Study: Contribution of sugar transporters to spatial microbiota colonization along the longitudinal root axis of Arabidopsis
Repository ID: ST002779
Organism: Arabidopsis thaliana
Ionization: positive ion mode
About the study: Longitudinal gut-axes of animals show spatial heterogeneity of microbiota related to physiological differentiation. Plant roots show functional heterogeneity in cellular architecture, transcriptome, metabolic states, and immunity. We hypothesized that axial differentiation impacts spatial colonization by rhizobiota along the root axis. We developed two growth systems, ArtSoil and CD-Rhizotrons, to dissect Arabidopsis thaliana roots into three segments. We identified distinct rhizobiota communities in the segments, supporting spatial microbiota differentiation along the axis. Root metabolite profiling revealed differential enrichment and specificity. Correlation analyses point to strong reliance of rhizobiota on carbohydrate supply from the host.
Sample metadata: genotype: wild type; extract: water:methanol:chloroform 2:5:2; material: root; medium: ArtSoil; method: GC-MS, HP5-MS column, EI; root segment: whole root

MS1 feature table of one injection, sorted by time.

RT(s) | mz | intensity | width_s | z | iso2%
868 | 375.144 | 6.0e3 | 2 | - | -
868 | 301.124 | 5.7e3 | 2 | - | -
868 | 233.098 | 4.3e3 | 2 | 1 | -
868 | 163.061 | 4.1e3 | 3 | - | -
868 | 207.031 | 3.5e3 | 8 | - | -
868 | 85.029 | 3.4e3 | 2 | - | -
868 | 113.029 | 3.4e3 | 2 | - | -
868 | 406.177 | 3.3e3 | 2 | - | -
868 | 129.068 | 2.9e4 | 2 | - | -
868 | 319.152 | 2.8e4 | 2 | 1 | 17
868 | 117.036 | 2.3e4 | 2 | 1 | -
868 | 220.095 | 1.9e4 | 2 | - | -
868 | 133.043 | 1.8e4 | 2 | - | -
868 | 204.096 | 1.7e4 | 2 | - | -
868 | 191.088 | 1.5e4 | 3 | 1 | -
868 | 229.103 | 1.2e4 | 2 | - | -
868 | 143.051 | 1.0e4 | 4 | 1 | 18
868 | 361.131 | 6.0e3 | 2 | 1 | -
868 | 257.098 | 5.8e3 | 1 | - | -
868 | 271.080 | 5.5e3 | 2 | - | -
868 | 150.051 | 4.7e3 | 3 | - | -
868 | 197.061 | 4.1e3 | 1 | - | -
868 | 207.098 | 3.9e3 | 2 | - | -
868 | 291.122 | 3.6e3 | 3 | - | -
868 | 222.085 | 3.4e3 | 3 | - | -
868 | 146.079 | 2.2e4 | 2 | - | -
868 | 171.075 | 1.6e4 | 2 | - | -
868 | 334.144 | 1.4e4 | 1 | - | -
868 | 317.128 | 1.4e4 | 2 | - | -
868 | 190.086 | 1.2e4 | 2 | - | -
868 | 99.037 | 8.5e3 | 2 | - | -
868 | 230.107 | 6.7e3 | 2 | - | -
868 | 318.128 | 6.3e3 | 1 | - | -
868 | 203.087 | 6.0e3 | 1 | - | -
868 | 257.101 | 5.9e3 | 1 | - | -
868 | 231.100 | 5.5e3 | 3 | - | -
868 | 101.041 | 5.2e3 | 2 | - | -
868 | 215.091 | 5.1e3 | 2 | - | -
868 | 288.131 | 4.6e3 | 1 | - | -
868 | 61.011 | 4.3e3 | 3 | - | -
868 | 201.087 | 3.0e4 | 1 | - | -
868 | 357.133 | 2.6e4 | 1 | 1 | -
868 | 100.054 | 2.1e4 | 2 | - | -
868 | 100.020 | 2.0e4 | 2 | - | -
868 | 130.052 | 1.9e4 | 1 | - | -
868 | 356.145 | 1.7e4 | 1 | - | -
868 | 173.068 | 1.5e4 | 1 | - | -
868 | 330.143 | 1.5e4 | 2 | - | -
868 | 258.105 | 1.4e4 | 1 | - | -
868 | 172.088 | 1.3e4 | 2 | - | -
868 | 174.069 | 1.1e4 | 1 | - | -
868 | 260.112 | 9.8e3 | 2 | - | -
868 | 132.034 | 9.4e3 | 1 | - | -
868 | 202.088 | 8.3e3 | 1 | - | -
868 | 246.103 | 7.8e3 | 2 | - | -
868 | 72.038 | 7.6e3 | 2 | - | -
868 | 315.120 | 7.3e3 | 1 | - | -
868 | 303.119 | 6.9e3 | 2 | 1 | -
868 | 374.156 | 6.2e3 | 2 | - | -
868 | 71.989 | 4.6e3 | 2 | - | -
868 | 289.134 | 4.6e3 | 2 | - | -
868 | 329.134 | 4.4e3 | 1 | - | -
868 | 200.065 | 4.2e3 | 2 | - | -
868 | 115.063 | 4.2e3 | 1 | - | -
868 | 175.060 | 4.1e3 | 2 | - | -
868 | 302.144 | 3.8e3 | 1 | - | -
868 | 86.040 | 3.4e3 | 2 | - | -
868 | 127.028 | 3.4e3 | 2 | - | -
868 | 216.088 | 3.3e3 | 2 | - | -
868 | 84.027 | 3.2e3 | 3 | - | -
868 | 285.093 | 3.2e3 | 2 | - | -
869 | 277.142 | 1.4e4 | 2 | 1 | 14
869 | 364.173 | 1.4e4 | 2 | - | -
870 | 130.060 | 5.3e3 | 1 | - | -
870 | 189.087 | 1.1e4 | 1 | - | -
871 | 431.179 | 3.8e3 | 1 | - | -
871 | 503.210 | 1.3e4 | 2 | 1 | 34
871 | 403.190 | 1.3e4 | 2 | 1 | 20
871 | 147.171 | 3.9e3 | 1 | - | -
872 | 160.076 | 4.3e3 | 2 | - | -
872 | 299.235 | 3.4e3 | 2 | - | -
873 | 303.116 | 5.0e3 | 1 | - | -
873 | 236.068 | 1.4e4 | 2 | 1 | 13
873 | 229.104 | 1.2e4 | 2 | - | -
873 | 482.176 | 1.1e4 | 2 | 1 | 25
873 | 230.109 | 6.2e3 | 2 | - | -
873 | 146.020 | 5.5e3 | 2 | - | -
873 | 289.072 | 4.2e3 | 1 | 1 | -
873 | 201.108 | 3.5e3 | 2 | - | -
873 | 129.070 | 3.1e4 | 2 | - | -
873 | 73.123 | 1.3e4 | 1 | - | -
873 | 231.088 | 8.6e3 | 2 | - | -
873 | 203.088 | 5.2e3 | 3 | - | -
873 | 169.065 | 4.3e3 | 3 | - | -
873 | 207.035 | 3.9e3 | 3 | - | -
873 | 435.180 | 3.7e3 | 2 | 1 | 28
873 | 317.137 | 3.5e3 | 2 | - | -
873 | 331.143 | 3.3e3 | 1 | - | -
873 | 206.096 | 1.5e4 | 3 | - | -
873 | 345.132 | 3.8e3 | 3 | 1 | -
873 | 291.123 | 3.3e3 | 2 | - | -
874 | 243.114 | 4.4e3 | 1 | - | -
874 | 163.057 | 4.0e3 | 3 | - | -
874 | 369.137 | 3.8e3 | 2 | - | -
874 | 295.113 | 2.8e4 | 2 | 1 | 12
874 | 178.078 | 6.6e3 | 2 | 1 | -
874 | 134.051 | 5.2e3 | 1 | - | -
874 | 290.149 | 3.4e3 | 2 | - | -
874 | 397.126 | 3.2e3 | 2 | 1 | 19
875 | 377.157 | 4.5e3 | 2 | 1 | 22
876 | 188.089 | 3.5e3 | 3 | - | -
877 | 318.145 | 1.9e4 | 2 | - | -
877 | 432.191 | 6.9e3 | 2 | - | -
877 | 265.106 | 5.1e3 | 1 | 1 | 17
877 | 433.194 | 4.0e3 | 2 | - | -
877 | 247.112 | 4.1e3 | 3 | - | -
877 | 134.045 | 7.7e3 | 3 | - | -
877 | 207.031 | 6.6e3 | 2 | - | -
877 | 175.059 | 5.0e3 | 2 | - | -
877 | 135.041 | 3.8e3 | 2 | - | -
877 | 86.041 | 3.7e3 | 2 | - | -
877 | 279.142 | 3.1e3 | 1 | - | -
877 | 191.088 | 3.1e4 | 2 | 1 | 9
877 | 131.034 | 2.7e4 | 2 | - | -
877 | 277.144 | 2.4e4 | 2 | - | -
877 | 201.105 | 2.3e4 | 2 | - | -
877 | 274.126 | 2.2e4 | 2 | 1 | -
877 | 233.122 | 1.4e4 | 2 | - | -
877 | 100.056 | 1.3e4 | 2 | - | -
877 | 143.051 | 1.3e4 | 2 | - | -
877 | 306.141 | 1.2e4 | 2 | - | -
877 | 244.115 | 1.1e4 | 2 | - | -
877 | 232.112 | 1.1e4 | 2 | - | -
877 | 343.143 | 1.0e4 | 2 | - | -
877 | 269.122 | 9.8e3 | 2 | - | -
877 | 376.172 | 8.9e3 | 2 | 1 | 17
877 | 278.142 | 7.2e3 | 2 | - | -
877 | 246.106 | 6.9e3 | 2 | - | -
877 | 464.209 | 6.9e3 | 2 | 1 | -
877 | 151.040 | 6.8e3 | 2 | - | -
877 | 344.146 | 6.8e3 | 2 | - | -
877 | 466.222 | 6.6e3 | 2 | 1 | 22
877 | 203.092 | 6.6e3 | 2 | - | -
877 | 234.105 | 6.6e3 | 2 | - | -
877 | 72.038 | 6.3e3 | 2 | - | -
877 | 142.065 | 6.3e3 | 2 | - | -
877 | 323.152 | 6.1e3 | 2 | 1 | -
877 | 128.053 | 5.1e3 | 2 | - | -
877 | 268.116 | 5.0e3 | 2 | - | -
877 | 132.038 | 5.0e3 | 1 | - | -
877 | 243.106 | 4.9e3 | 2 | - | -
877 | 91.052 | 4.8e3 | 2 | - | -
877 | 102.041 | 4.5e3 | 2 | - | -
877 | 145.059 | 4.2e3 | 2 | - | -
877 | 331.151 | 3.9e3 | 2 | - | -
877 | 206.232 | 3.5e3 | 1 | - | -
877 | 390.187 | 3.5e3 | 2 | 1 | 24
877 | 69.028 | 3.4e3 | 1 | - | -
877 | 448.213 | 3.3e3 | 2 | - | -
878 | 307.152 | 2.0e4 | 2 | 1 | 13
878 | 83.048 | 1.9e4 | 2 | - | -
878 | 216.087 | 1.9e4 | 2 | - | -
878 | 221.083 | 1.9e4 | 2 | 1 | 15
878 | 364.175 | 1.7e4 | 2 | - | -
878 | 131.066 | 1.5e4 | 2 | - | -
878 | 163.067 | 1.4e4 | 2 | - | -
878 | 374.160 | 1.3e4 | 2 | 1 | -
878 | 262.126 | 1.2e4 | 2 | - | -
878 | 150.051 | 1.1e4 | 2 | - | -
878 | 300.141 | 1.1e4 | 2 | 1 | 42
878 | 114.036 | 9.5e3 | 2 | - | -
878 | 365.179 | 8.8e3 | 2 | - | -
878 | 101.041 | 7.8e3 | 2 | - | -
878 | 210.092 | 7.4e3 | 2 | 1 | -
878 | 75.103 | 6.3e3 | 13 | - | -
878 | 172.094 | 5.8e3 | 2 | - | -
878 | 215.085 | 5.4e3 | 2 | - | -
878 | 202.104 | 5.3e3 | 2 | - | -
878 | 186.091 | 5.2e3 | 2 | - | -
878 | 276.137 | 5.0e3 | 2 | - | -
878 | 245.111 | 4.8e3 | 2 | - | -
878 | 358.163 | 4.6e3 | 2 | - | -
878 | 173.082 | 4.4e3 | 2 | - | -
878 | 115.044 | 4.2e3 | 2 | - | -
878 | 270.125 | 4.2e3 | 2 | - | -
878 | 82.029 | 4.2e3 | 2 | - | -
878 | 345.149 | 4.2e3 | 2 | - | -
878 | 169.067 | 4.1e3 | 2 | - | -
878 | 256.115 | 4.0e3 | 2 | - | -
878 | 332.157 | 4.0e3 | 1 | - | -
878 | 279.140 | 3.8e3 | 2 | - | -
878 | 333.147 | 3.8e3 | 2 | - | -
878 | 177.081 | 3.7e3 | 2 | - | -
878 | 366.176 | 3.5e3 | 2 | - | -
878 | 113.039 | 3.4e3 | 2 | - | -
880 | 131.082 | 3.5e3 | 2 | - | -
880 | 174.111 | 1.4e4 | 2 | - | -
880 | 244.086 | 6.2e3 | 2 | - | -
881 | 156.119 | 1.7e4 | 2 | - | -
881 | 317.222 | 5.4e3 | 1 | 1 | -
881 | 230.115 | 4.0e3 | 2 | - | -
881 | 273.111 | 7.4e3 | 2 | 1 | 13
882 | 303.116 | 1.2e4 | 2 | 1 | -
883 | 219.103 | 7.6e3 | 2 | - | -
883 | 133.013 | 5.9e3 | 3 | - | -
883 | 172.083 | 5.8e3 | 1 | - | -
883 | 143.051 | 4.6e3 | 3 | - | -
883 | 259.113 | 3.4e3 | 1 | - | -
883 | 190.080 | 3.1e3 | 1 | - | -
883 | 218.108 | 2.4e4 | 2 | - | -
883 | 191.090 | 1.9e4 | 2 | 1 | 9
883 | 361.164 | 1.3e4 | 2 | 1 | 22
883 | 450.206 | 9.1e3 | 2 | 1 | 26
883 | 129.069 | 8.7e3 | 2 | - | -
883 | 243.113 | 6.5e3 | 1 | - | -
883 | 169.066 | 6.4e3 | 2 | - | -
883 | 467.208 | 5.6e3 | 2 | 1 | 23
883 | 241.074 | 5.5e3 | 1 | - | -
883 | 228.065 | 5.2e3 | 1 | - | -
883 | 333.167 | 5.1e3 | 1 | - | -
883 | 203.089 | 4.9e3 | 2 | - | -
883 | 257.100 | 4.9e3 | 1 | - | -
883 | 331.151 | 4.1e3 | 2 | - | -
883 | 345.132 | 3.8e3 | 1 | 1 | -
883 | 231.091 | 3.5e3 | 3 | - | -
883 | 226.049 | 3.2e3 | 2 | - | -
883 | 232.095 | 4.2e3 | 2 | - | -
883 | 127.024 | 3.5e3 | 31 | - | -
884 | 78.022 | 6.5e3 | 57 | - | -
884 | 355.069 | 3.5e3 | 2 | - | -
884 | 242.066 | 5.1e3 | 1 | - | -
884 | 389.145 | 4.1e3 | 2 | 1 | 15
885 | 117.035 | 2.4e4 | 3 | - | -
885 | 299.237 | 1.2e4 | 2 | 1 | 8
885 | 129.036 | 1.0e4 | 2 | - | -
886 | 210.165 | 3.4e3 | 2 | 1 | -
886 | 324.154 | 5.8e3 | 2 | 1 | 14
887 | 305.138 | 5.5e3 | 2 | - | -
887 | 230.107 | 4.4e3 | 2 | - | -
887 | 235.114 | 3.4e3 | 2 | - | -
887 | 129.070 | 2.9e4 | 2 | - | -
887 | 160.077 | 2.9e4 | 2 | 1 | 6
887 | 103.056 | 1.9e4 | 2 | 1 | -
887 | 229.105 | 1.3e4 | 2 | - | -
887 | 189.075 | 1.1e4 | 2 | - | -
887 | 89.040 | 1.1e4 | 2 | - | -
887 | 133.055 | 1.0e4 | 2 | - | -
887 | 161.080 | 5.9e3 | 2 | - | -
887 | 233.122 | 5.8e3 | 1 | - | -
887 | 191.088 | 5.5e3 | 2 | 1 | -
887 | 291.123 | 5.4e3 | 2 | - | -
887 | 100.057 | 4.8e3 | 2 | - | -
887 | 307.153 | 4.0e3 | 2 | - | -
887 | 83.050 | 3.8e3 | 2 | - | -
887 | 190.078 | 3.2e3 | 2 | - | -
887 | 201.103 | 5.5e3 | 2 | - | -
887 | 105.070 | 5.4e3 | 2 | - | -
887 | 277.144 | 4.5e3 | 2 | - | -
888 | 202.103 | 5.7e3 | 2 | - | -
889 | 218.101 | 1.8e4 | 2 | - | -
889 | 217.085 | 5.6e3 | 2 | - | -
889 | 219.101 | 4.4e3 | 2 | - | -
889 | 179.086 | 3.2e3 | 2 | - | -
890 | 333.133 | 3.9e3 | 2 | 1 | 17
890 | 333.136 | 3.8e3 | 2 | 1 | 17
893 | 244.086 | 1.8e4 | 2 | 1 | -
893 | 207.032 | 7.0e3 | 3 | - | -
893 | 215.087 | 5.3e3 | 2 | - | -
893 | 243.114 | 3.3e3 | 2 | - | -
893 | 169.066 | 5.2e3 | 2 | - | -
893 | 323.153 | 4.9e3 | 2 | - | -
893 | 97.028 | 4.2e3 | 2 | - | -
893 | 91.053 | 3.3e3 | 2 | - | -
893 | 133.047 | 2.7e4 | 2 | - | -
893 | 421.202 | 2.6e4 | 2 | 1 | 21
893 | 89.040 | 2.6e4 | 2 | 1 | -
893 | 277.144 | 2.6e4 | 2 | - | -
893 | 129.034 | 2.4e4 | 2 | - | -
893 | 133.013 | 2.1e4 | 2 | - | -
893 | 131.036 | 2.1e4 | 2 | 1 | -
893 | 221.083 | 1.9e4 | 2 | 1 | 15
893 | 291.123 | 1.9e4 | 2 | 1 | 16
893 | 306.143 | 1.6e4 | 2 | - | -
893 | 419.187 | 1.5e4 | 2 | 1 | -
893 | 230.108 | 1.4e4 | 2 | - | -
893 | 83.048 | 1.4e4 | 2 | - | -
893 | 130.071 | 1.4e4 | 2 | - | -
893 | 259.115 | 1.3e4 | 2 | 1 | 11
893 | 183.082 | 1.2e4 | 2 | - | -
893 | 143.051 | 1.0e4 | 2 | 1 | 19
893 | 278.143 | 8.2e3 | 2 | - | -
893 | 150.052 | 8.2e3 | 2 | - | -
893 | 101.040 | 6.6e3 | 2 | - | -
893 | 175.057 | 6.0e3 | 2 | - | -
893 | 265.107 | 5.8e3 | 2 | - | -
893 | 203.090 | 5.7e3 | 2 | - | -
893 | 151.039 | 5.2e3 | 2 | 1 | -
893 | 163.058 | 5.2e3 | 2 | - | -
893 | 201.110 | 5.1e3 | 2 | - | -
893 | 257.107 | 4.8e3 | 2 | - | -
893 | 329.139 | 4.7e3 | 2 | - | -
893 | 163.088 | 4.3e3 | 1 | - | -
893 | 155.086 | 4.2e3 | 2 | - | -
893 | 279.141 | 4.1e3 | 2 | - | -
893 | 113.040 | 3.3e3 | 2 | - | -
894 | 231.117 | 2.2e4 | 2 | 1 | -
894 | 255.120 | 1.9e4 | 2 | 1 | -
894 | 69.030 | 6.3e3 | 2 | - | -
894 | 72.038 | 4.9e3 | 2 | - | -
894 | 434.210 | 4.3e3 | 2 | - | -
896 | 285.111 | 3.3e3 | 2 | - | -
897 | 189.080 | 4.8e3 | 3 | - | -
897 | 160.077 | 5.6e3 | 2 | - | -
898 | 260.091 | 3.2e3 | 1 | - | -
898 | 359.113 | 1.3e4 | 2 | - | -
898 | 304.129 | 1.3e4 | 2 | - | -
898 | 449.162 | 8.0e3 | 2 | - | -
898 | 303.123 | 7.1e3 | 2 | - | -
899 | 216.091 | 3.8e3 | 2 | - | -
899 | 205.102 | 3.0e4 | 2 | - | -
899 | 345.133 | 2.1e4 | 2 | 1 | 19
899 | 215.090 | 1.1e4 | 2 | - | -
899 | 89.040 | 1.0e4 | 3 | 1 | -
899 | 245.105 | 6.4e3 | 1 | - | -
899 | 258.103 | 5.5e3 | 1 | - | -
899 | 109.027 | 3.8e3 | 2 | - | -
899 | 207.097 | 3.2e3 | 1 | - | -
899 | 189.075 | 2.5e4 | 2 | - | -
899 | 219.107 | 2.5e4 | 2 | - | -
899 | 133.046 | 2.5e4 | 2 | - | -
899 | 131.036 | 2.1e4 | 2 | 1 | -
899 | 133.013 | 2.1e4 | 2 | - | -
899 | 169.065 | 2.0e4 | 2 | - | -
899 | 203.089 | 2.0e4 | 1 | - | -
899 | 361.161 | 1.9e4 | 1 | 1 | 17
899 | 305.136 | 1.8e4 | 2 | - | -
899 | 92.991 | 1.8e4 | 2 | - | -
899 | 69.032 | 1.7e4 | 2 | - | -
899 | 143.051 | 1.5e4 | 2 | - | -
899 | 257.099 | 1.4e4 | 2 | - | -
899 | 271.114 | 1.3e4 | 2 | 1 | 16
899 | 306.142 | 1.3e4 | 1 | - | -
899 | 157.065 | 1.2e4 | 2 | 1 | 59
899 | 381.111 | 1.2e4 | 1 | 1 | 50
899 | 130.068 | 1.1e4 | 2 | - | -
899 | 317.137 | 1.1e4 | 2 | - | -
899 | 163.060 | 1.0e4 | 2 | - | -
899 | 244.115 | 9.4e3 | 1 | - | -
899 | 206.098 | 9.1e3 | 1 | - | -
899 | 167.010 | 8.4e3 | 2 | 1 | -
899 | 229.104 | 7.9e3 | 2 | - | -
899 | 113.040 | 7.5e3 | 2 | - | -
899 | 101.039 | 7.1e3 | 1 | 1 | -
899 | 134.042 | 6.9e3 | 3 | - | -
899 | 190.079 | 6.7e3 | 2 | - | -
899 | 155.053 | 6.6e3 | 2 | - | -
899 | 242.111 | 6.6e3 | 2 | - | -
899 | 81.033 | 6.5e3 | 2 | - | -
899 | 233.100 | 6.4e3 | 2 | 1 | 15
899 | 307.135 | 6.3e3 | 1 | - | -
899 | 94.988 | 6.3e3 | 1 | - | -
899 | 231.099 | 5.6e3 | 2 | - | -
899 | 225.049 | 5.5e3 | 1 | - | -
899 | 151.037 | 5.1e3 | 2 | - | -
899 | 486.181 | 4.9e3 | 1 | 1 | 49
899 | 183.046 | 4.8e3 | 2 | - | -
899 | 177.071 | 4.4e3 | 1 | 1 | 13
899 | 230.109 | 4.3e3 | 2 | - | -
899 | 379.156 | 4.2e3 | 2 | 1 | -
899 | 255.083 | 4.1e3 | 1 | 1 | -
899 | 127.052 | 3.9e3 | 2 | - | -
899 | 171.074 | 3.6e3 | 1 | - | -
899 | 101.005 | 3.6e3 | 1 | - | -
899 | 111.026 | 3.2e3 | 2 | - | -
899 | 129.034 | 3.0e4 | 2 | - | -
899 | 220.109 | 6.9e3 | 2 | - | -
899 | 150.046 | 6.7e3 | 1 | - | -
899 | 135.003 | 6.5e3 | 2 | - | -
899 | 471.158 | 5.3e3 | 2 | 1 | 56
899 | 318.140 | 4.0e3 | 2 | - | -
899 | 72.039 | 4.0e3 | 2 | - | -
899 | 175.059 | 3.3e3 | 2 | 1 | -
900 | 208.031 | 7.4e3 | 2 | - | -
900 | 358.063 | 4.1e3 | 2 | - | -
900 | 279.068 | 3.5e3 | 2 | 1 | -
900 | 460.948 | 2.1e4 | 2 | 1 | 32
900 | 326.964 | 1.8e4 | 2 | 1 | 26
900 | 266.998 | 1.5e4 | 2 | 1 | 24
900 | 400.984 | 1.3e4 | 2 | 1 | 28
900 | 324.984 | 1.3e4 | 2 | 1 | -
900 | 474.997 | 1.1e4 | 2 | 1 | 37
900 | 399.000 | 1.1e4 | 2 | 1 | -
900 | 295.099 | 1.1e4 | 2 | 1 | 21
900 | 532.984 | 6.9e3 | 2 | 1 | 42
900 | 248.986 | 4.4e3 | 2 | - | -
900 | 209.026 | 4.4e3 | 3 | 1 | -
900 | 299.061 | 4.1e3 | 2 | 1 | -
900 | 487.070 | 3.6e3 | 2 | - | -
900 | 516.954 | 3.5e3 | 2 | 1 | 63
900 | 384.965 | 3.3e3 | 2 | 1 | -
